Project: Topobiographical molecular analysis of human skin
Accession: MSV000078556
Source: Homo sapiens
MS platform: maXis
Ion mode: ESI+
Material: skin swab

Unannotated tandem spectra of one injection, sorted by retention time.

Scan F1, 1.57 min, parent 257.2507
strong (>30%): 257.2467
medium (5-30%): 103.0743 117.0902 122.1006 123.1169 125.0964 131.1043 149.1327 187.1694 237.2206

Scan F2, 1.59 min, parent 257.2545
strong (>30%): 101.0560 103.0748 121.1030 139.1096 145.1206 149.1292 163.1485 167.1428 173.1528 219.2088

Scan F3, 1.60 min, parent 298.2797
strong (>30%): 257.2469
medium (5-30%): 95.0828 117.0914 152.9538 239.2384 241.1588 258.2509 275.2570
weak (<5%): 135.1181 239.0147

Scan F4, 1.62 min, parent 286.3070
strong (>30%): 95.0851 101.0580 103.0743 107.0851 111.1166 173.1530 177.1612 215.1998 223.1992 243.2256

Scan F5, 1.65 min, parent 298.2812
strong (>30%): 257.2471
medium (5-30%): 95.0866 110.1038 141.1618 205.1804 239.2349 240.2367 258.2483 275.2565
weak (<5%): 221.2201

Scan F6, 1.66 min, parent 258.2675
strong (>30%): 103.0749 109.1001 159.1366 160.1424 163.1463 173.1502 187.1690 201.1852 205.1764 237.2201

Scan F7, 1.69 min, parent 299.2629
strong (>30%): 257.2460 258.2487
medium (5-30%): 95.0890 109.0998 121.0964 123.1198 187.1687 239.2355 275.2561 276.2607

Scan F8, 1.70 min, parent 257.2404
strong (>30%): 103.0748 109.1008 117.0871 131.1083 135.1171 153.1288 173.1533
medium (5-30%): 107.0852 111.0825 239.2330

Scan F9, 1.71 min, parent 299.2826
strong (>30%): 257.2462
medium (5-30%): 95.0859 123.1154 239.2346 258.2498 275.2585 276.2557
weak (<5%): 125.1297 137.1328 279.1315

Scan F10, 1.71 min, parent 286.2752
strong (>30%): 103.0728 121.1030 125.0971 163.1498 171.0942 177.1599 205.1792 208.1803 215.2026 268.2528

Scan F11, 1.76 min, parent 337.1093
strong (>30%): 121.1030 181.0841 190.9480 223.9706 317.8792 334.1794

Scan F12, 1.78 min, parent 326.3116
strong (>30%): 285.2776 286.2804
medium (5-30%): 97.1015 109.0992 117.0923 267.2658 268.2698 287.2848 303.2880 304.2878

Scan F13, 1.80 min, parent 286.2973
strong (>30%): 103.0757 117.0870 125.0945 135.1166 167.1420 177.1628 201.1875 215.1998 248.2371 261.2419

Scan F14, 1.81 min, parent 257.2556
strong (>30%): 103.0761 107.0886 117.0892 121.1009 125.1321 131.1053 135.1146 149.1338 159.1368 163.1483

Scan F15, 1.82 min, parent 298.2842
strong (>30%): 257.2465
medium (5-30%): 103.0739 109.1000 117.0893 177.1631 211.0675 239.2361 258.2486 275.2567 276.2643

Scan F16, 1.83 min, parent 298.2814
strong (>30%): 257.2466
medium (5-30%): 103.0792 109.1019 201.1871 239.2374 258.2492 275.2556
weak (<5%): 123.1167 215.2065 265.2072

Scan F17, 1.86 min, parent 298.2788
strong (>30%): 257.2460
medium (5-30%): 109.1019 123.1172 137.1026 137.1306 239.2349 258.2512 275.2556 276.2628 279.1278

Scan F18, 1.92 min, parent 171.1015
strong (>30%): 171.0978
medium (5-30%): 109.0634 127.0322 127.0511 127.9918 141.0548 143.1055 150.0138 155.1056 169.0486

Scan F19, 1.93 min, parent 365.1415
strong (>30%): 164.0813 184.0797 285.0969 321.2026 326.1099 338.2336 345.1278 349.3008 363.2737

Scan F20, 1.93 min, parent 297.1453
strong (>30%): 257.2477
medium (5-30%): 98.1060 109.1013 123.1161 235.0999 239.2341 240.2361 258.2510 275.2566 276.2617

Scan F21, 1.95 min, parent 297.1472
strong (>30%): 257.2466
medium (5-30%): 103.0747 123.1180 167.0358 205.1794 239.2352 258.2508 275.2573 276.2618 295.1063

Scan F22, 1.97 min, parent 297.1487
strong (>30%): 257.2475 275.2570
medium (5-30%): 123.1165 148.1145 159.1346 195.0376 239.2366 258.2470 276.2614 285.2948

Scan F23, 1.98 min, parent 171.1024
strong (>30%): 107.0853 111.0802 130.0059 130.9629 132.0016 142.9842 148.0153 150.0099 160.0217 169.0507

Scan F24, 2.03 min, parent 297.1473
strong (>30%): 257.2459 275.2554
medium (5-30%): 95.0861 119.0313 175.0647 194.0403 232.0522 239.2318 258.2478 265.2493

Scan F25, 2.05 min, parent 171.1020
strong (>30%): 171.0987
medium (5-30%): 99.0476 109.0280 109.9641 131.9742 138.0447 141.0529 150.0688 159.0600 169.0470

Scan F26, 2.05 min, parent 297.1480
strong (>30%): 257.2463
medium (5-30%): 169.0596 211.0647 215.1993 237.2233 239.2356 258.2494 275.2596 280.1124 295.1488

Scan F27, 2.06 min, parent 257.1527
strong (>30%): 103.0747 117.0917 121.0997 125.0946 129.0624 139.1112 149.1292 167.1438 177.1676 195.0803

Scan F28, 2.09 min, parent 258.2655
strong (>30%): 83.0862 97.0671 101.0591 109.0998 121.0988 125.0973 145.1231 149.1311 159.1367 187.1689

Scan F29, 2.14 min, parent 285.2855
strong (>30%): 103.0755 117.0922 121.1021 125.0953 139.1125 145.1247 201.1870 247.2447 265.2520 283.1512

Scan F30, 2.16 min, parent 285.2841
strong (>30%): 89.0634 103.0760 125.0953 131.1064 135.1162 139.1125 187.1688 201.1829 265.2578 283.1486

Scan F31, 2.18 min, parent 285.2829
strong (>30%): 101.0570 103.0747 121.0998 149.1315 165.0872 201.1846 215.1962 247.2398 283.1190 283.1499

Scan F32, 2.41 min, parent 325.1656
strong (>30%): 285.2787
medium (5-30%): 91.0576 111.1159 159.1377 243.2569 267.2659 286.2795 303.2876 323.1423 325.1659

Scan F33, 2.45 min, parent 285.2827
strong (>30%): 265.1382 283.1504 285.2795
medium (5-30%): 103.0741 117.0915 121.1047 163.1436 201.1847 205.1927 267.1677

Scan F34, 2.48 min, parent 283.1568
strong (>30%): 123.0802 149.1359 181.1575 182.1588 281.1317
medium (5-30%): 137.1376 139.0768 154.1735 229.2141 265.1359

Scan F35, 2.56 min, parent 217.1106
strong (>30%): 111.0434 155.0705 173.0794 217.1068
medium (5-30%): 112.0508 125.0956 151.1154 175.0369 176.0421 199.0970

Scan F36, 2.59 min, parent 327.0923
strong (>30%): 285.2781 286.2795 303.2884
medium (5-30%): 109.0986 143.1031 175.0352 251.1222 267.2694 268.2690 304.2908

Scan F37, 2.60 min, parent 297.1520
strong (>30%): 257.2474
medium (5-30%): 123.1190 187.1667 239.0850 239.2367 258.2499 267.0886 275.2588 276.2601 295.1468

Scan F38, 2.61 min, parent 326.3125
strong (>30%): 285.2777 303.2885
medium (5-30%): 123.0802 149.0605 165.0658 233.2167 249.2657 267.2676 286.2769 300.0759

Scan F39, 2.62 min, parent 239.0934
strong (>30%): 95.0872 109.0259 109.1013 137.1003 149.0864 152.0406 163.0740 163.1428 169.0887 201.1920

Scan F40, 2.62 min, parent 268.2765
strong (>30%): 249.1090 250.1133
medium (5-30%): 115.0536 152.0627 188.0444 189.0846 189.1214 194.0901 220.1019 249.1492

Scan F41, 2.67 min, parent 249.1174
strong (>30%): 115.0530 128.0602 129.0689 141.0716 159.0800 170.0739 181.0780 187.0744 219.0995 221.1160

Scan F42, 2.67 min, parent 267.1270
strong (>30%): 249.1111
medium (5-30%): 115.0537 116.0624 128.0627 129.0692 141.0691 161.0946 250.1167 265.1044 265.1426

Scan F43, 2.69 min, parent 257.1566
strong (>30%): 103.0747 111.0795 125.1303 129.0646 147.0756 219.2132 221.0497 257.1532
medium (5-30%): 133.0361 225.1507

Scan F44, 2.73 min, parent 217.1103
strong (>30%): 111.0447 155.0692 173.0798
medium (5-30%): 101.0594 129.0566 159.0826 174.0847 179.0542 199.0950 201.0596

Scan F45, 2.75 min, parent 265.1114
strong (>30%): 95.0836 115.0545 128.0593 156.0554 173.0594 190.0634 193.1413 205.0878 217.0859 249.1039

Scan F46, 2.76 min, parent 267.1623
strong (>30%): 158.0736 173.0587 205.0833 249.1109 265.1411
medium (5-30%): 135.0826 203.0746 217.0851 249.1451 250.1106

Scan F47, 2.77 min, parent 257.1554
strong (>30%): 111.0799 129.0654
medium (5-30%): 101.0681 103.0745 112.0813 130.0637 147.0737 149.1350 159.1371 187.1676

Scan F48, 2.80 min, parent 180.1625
strong (>30%): 107.0695 163.1333
medium (5-30%): 89.0615 108.0731 125.0600 138.0308 141.9567 147.0403 161.0583 164.1366

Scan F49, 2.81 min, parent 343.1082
strong (>30%): 181.0486
medium (5-30%): 125.0245 127.0422 163.0754 164.0762 176.9824 182.0520 323.1833 325.0892 333.1115

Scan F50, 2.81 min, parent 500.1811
strong (>30%): 181.0477
medium (5-30%): 123.0419 140.0452 155.0681 182.0545 199.0562 325.0905 337.1012 343.1001 344.1035

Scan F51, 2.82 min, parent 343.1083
strong (>30%): 163.0757 181.0493 182.0501 325.0894
medium (5-30%): 105.0326 125.0204 145.0449 155.0709 199.0587 341.1884

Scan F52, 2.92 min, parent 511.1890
strong (>30%): 181.0495 267.1559
medium (5-30%): 161.0571 223.0525 263.0780 268.1587 283.0762 329.1543 343.0997 366.1860

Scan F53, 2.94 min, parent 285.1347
strong (>30%): 205.1867 283.1142
medium (5-30%): 101.0630 135.1112 155.1081 163.1454 187.1704 207.1406 213.1583 265.2625

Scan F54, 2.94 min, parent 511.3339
strong (>30%): 267.1566
medium (5-30%): 125.0556 181.0480 268.1610 283.2614 285.0801 349.1767 451.4435 495.1740 509.2645

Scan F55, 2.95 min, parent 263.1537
strong (>30%): 125.0949 171.0989 189.1110 227.1280 245.1373
medium (5-30%): 153.0886 173.0571 205.0850 209.1551 228.1291

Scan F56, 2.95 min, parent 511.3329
strong (>30%): 267.1549
medium (5-30%): 105.0664 185.0440 197.0401 268.1615 287.1113 323.0903 396.8742 409.0786 438.0104

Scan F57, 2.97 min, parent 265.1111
strong (>30%): 171.1013 173.0585 190.0634 205.0851 209.1165 217.0825 227.1267 245.1386 249.1424 263.1223

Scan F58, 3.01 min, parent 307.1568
strong (>30%): 101.0261 123.0429 157.0902 167.0666 190.0892 193.0418 202.1124 224.0333 241.1126 305.1341

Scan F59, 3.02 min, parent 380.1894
strong (>30%): 248.1376
medium (5-30%): 149.0572 150.0647 165.0784 202.1049 207.1376 230.2627 267.1196 301.9315 307.1461

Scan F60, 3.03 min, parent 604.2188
strong (>30%): 137.0607 173.0627 197.0847 265.1032 266.1146 331.1122 381.1156 415.1642 436.9166 483.8647

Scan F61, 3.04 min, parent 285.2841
strong (>30%): 103.0723 111.0785 149.1319 163.1484 164.1526 215.0579 261.0383 269.1374 279.0551 283.1538

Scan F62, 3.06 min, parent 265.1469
strong (>30%): 109.1048 149.0986 173.0564 191.0636 205.0817 209.1164 217.0912 249.1420 250.1548 263.1190

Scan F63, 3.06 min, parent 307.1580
strong (>30%): 107.0483 117.0657 193.1385 209.1134 211.0907 212.1638 227.0520 251.1967 288.1227 305.1336

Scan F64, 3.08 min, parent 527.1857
strong (>30%): 181.0499
medium (5-30%): 185.0777 199.0633 200.0599 238.1611 276.0918 283.1550 311.2995 326.0898 431.2953

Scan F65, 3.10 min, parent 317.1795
strong (>30%): 107.0498 108.0516 133.0636 187.1114
medium (5-30%): 105.0698 135.0784 147.0784 149.0589 181.0843 299.1487

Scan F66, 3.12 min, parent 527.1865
strong (>30%): 181.0494
medium (5-30%): 125.0568 153.0556 154.0581 171.0668 182.0532 185.0803 199.0578 325.0919 343.0984

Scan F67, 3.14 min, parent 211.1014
strong (>30%): 105.0333 149.0595
medium (5-30%): 106.0367 141.0674 149.1325 150.0608 151.0665 173.0999 189.0490 194.1344

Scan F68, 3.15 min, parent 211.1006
strong (>30%): 105.0338 149.0600
medium (5-30%): 150.0605 193.1606
weak (<5%): 91.0538 99.0456 149.0967 173.1262 191.1038 204.0986

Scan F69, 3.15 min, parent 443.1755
strong (>30%): 233.0780
medium (5-30%): 181.1298 227.1389 229.0125 231.1053 234.0818 234.1193 381.9467 417.2415 424.1248

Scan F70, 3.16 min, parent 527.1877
strong (>30%): 181.0482
medium (5-30%): 152.0676 182.0527 199.0609 319.1534 325.0910 343.1018 344.1028 460.4474 524.2935

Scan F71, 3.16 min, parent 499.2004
strong (>30%): 151.0392 169.0503
medium (5-30%): 123.0405 137.0639 175.0726 247.0640 289.1090 291.1238 337.0974 357.1233

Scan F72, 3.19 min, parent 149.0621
strong (>30%): 105.0330 149.0584
medium (5-30%): 95.0852 106.0140 106.0374 127.9918 130.0082 131.9298 131.9719 131.9970

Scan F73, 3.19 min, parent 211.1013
strong (>30%): 105.0331 149.0588
medium (5-30%): 106.0350 150.0628 201.0961
weak (<5%): 127.0735 151.0585 167.0744 207.1462 209.1454

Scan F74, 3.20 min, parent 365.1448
strong (>30%): 102.0458 137.0585 181.0870 234.1953 286.1787 309.1589 328.8369 338.6614 345.2385 363.1793

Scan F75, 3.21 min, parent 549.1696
strong (>30%): 337.1038
medium (5-30%): 181.0494 195.0664 262.0728 337.1631 338.1088 452.1956 460.1062 509.9933 526.9865

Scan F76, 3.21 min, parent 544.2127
strong (>30%): 181.0489
medium (5-30%): 153.0575 154.0593 182.0532 185.0807 199.0600 233.0766 337.1063 343.1043 498.9948

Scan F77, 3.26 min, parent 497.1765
strong (>30%): 151.0379 185.0807
medium (5-30%): 152.0416 169.0506 281.1460 289.1485 295.0836 311.2977 313.0907 314.0909

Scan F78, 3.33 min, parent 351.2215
strong (>30%): 123.1154 138.0961 173.1261 181.0815 216.9951 233.1680 235.0936 293.1346 349.1628 349.1977

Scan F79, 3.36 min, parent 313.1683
strong (>30%): 115.0546 149.0588 211.0770 275.1345 279.1378 311.1784
medium (5-30%): 212.0796 225.0919 280.1483 293.1459

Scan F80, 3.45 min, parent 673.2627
strong (>30%): 181.0483
medium (5-30%): 140.0460 151.0396 199.0606 311.2854 313.0899 325.0869 329.1613 331.1478 343.0962

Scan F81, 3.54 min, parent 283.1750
strong (>30%): 107.0490
medium (5-30%): 103.0734 108.0541 121.0987 129.0656 130.0490 131.1031 147.0855 167.1488 189.1275

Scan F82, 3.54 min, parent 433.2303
strong (>30%): 307.1674
medium (5-30%): 107.0489 131.0478 147.0808 159.0775 213.1257 308.1705 349.1808 350.1791 361.1821

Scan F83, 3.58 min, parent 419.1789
strong (>30%): 205.0845 401.1588
medium (5-30%): 115.0521 145.0623 167.0688 173.0609 206.0882 217.0853 235.0947 265.1082

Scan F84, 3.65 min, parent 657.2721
strong (>30%): 181.0494 343.1022
medium (5-30%): 107.0498 149.0604 182.0498 243.1482 280.1567 321.1364 344.1070 363.1580

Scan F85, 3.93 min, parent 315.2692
strong (>30%): 212.2003
medium (5-30%): 149.0593 213.2031
weak (<5%): 105.0318 109.9955 185.1847 214.2040 218.0187 249.1655 263.1652

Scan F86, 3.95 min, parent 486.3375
strong (>30%): 103.0738 124.0748 147.1011 155.0462 184.1067 232.1674 241.0572 309.2021 328.9236 409.2635

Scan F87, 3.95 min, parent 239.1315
strong (>30%): 105.0333 163.0757
medium (5-30%): 106.0351 109.0965 138.0752 140.0822 141.0911 149.0622 164.0778 237.1117

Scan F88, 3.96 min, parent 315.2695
strong (>30%): 212.2007
medium (5-30%): 149.0595 213.2049
weak (<5%): 105.0338 153.1311 155.1452 211.9785 229.0828 299.1469 313.2018

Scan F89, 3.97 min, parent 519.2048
strong (>30%): 256.1620 261.1091 272.9757 313.1018 399.1708 462.1342 484.7006 485.1602 498.4932 507.9920

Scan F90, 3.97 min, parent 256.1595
strong (>30%): 163.0756
medium (5-30%): 105.0325 109.0986 164.0771 239.1252
weak (<5%): 106.0346 137.0934 197.1211 201.8638 219.2040

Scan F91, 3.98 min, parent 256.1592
strong (>30%): 163.0749
medium (5-30%): 105.0329 149.1324 164.0802
weak (<5%): 103.0739 106.0366 125.0947 163.1470 173.1497 181.1566

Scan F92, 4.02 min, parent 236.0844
strong (>30%): 155.0734 163.0752
medium (5-30%): 105.0320 111.0423 148.0227 163.0287 179.1039 195.1248 221.2242 234.1255

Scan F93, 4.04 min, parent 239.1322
strong (>30%): 163.0753
medium (5-30%): 105.0336 117.0904 164.0787
weak (<5%): 123.0432 123.1177 225.0922 237.1078

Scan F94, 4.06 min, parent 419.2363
strong (>30%): 213.1105 227.1284 245.1382 401.2160
medium (5-30%): 231.1174 383.2035 384.2105 387.2292 402.2162 419.2356

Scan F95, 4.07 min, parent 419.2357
strong (>30%): 213.1120 217.1421 227.1281 231.1225 245.1395 401.2169 402.2175
medium (5-30%): 383.2065 384.2053 387.2361

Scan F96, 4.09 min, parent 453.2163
strong (>30%): 111.0488 188.0990 265.1425 315.1150 394.9594 433.2039 434.2139 450.2372 451.2199 451.2670

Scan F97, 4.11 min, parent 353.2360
strong (>30%): 351.2140
medium (5-30%): 183.1340 205.1223 263.1294 289.1088 321.2130 330.2045 333.1700 334.2341 334.2668

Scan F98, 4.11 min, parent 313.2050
strong (>30%): 105.0320 131.0917 143.1106 147.1217 194.1122 195.1329 195.9558 234.1739 242.0952 254.9063

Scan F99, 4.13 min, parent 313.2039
strong (>30%): 105.0324 149.0598 155.1056 189.1093 190.0756 193.1248 293.1492 295.1541 311.2926 311.3207

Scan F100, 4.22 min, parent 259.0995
strong (>30%): 257.2467
medium (5-30%): 97.0992 103.0746 117.0887 137.0560 159.1402 173.1549 219.2061 231.0750 257.0950
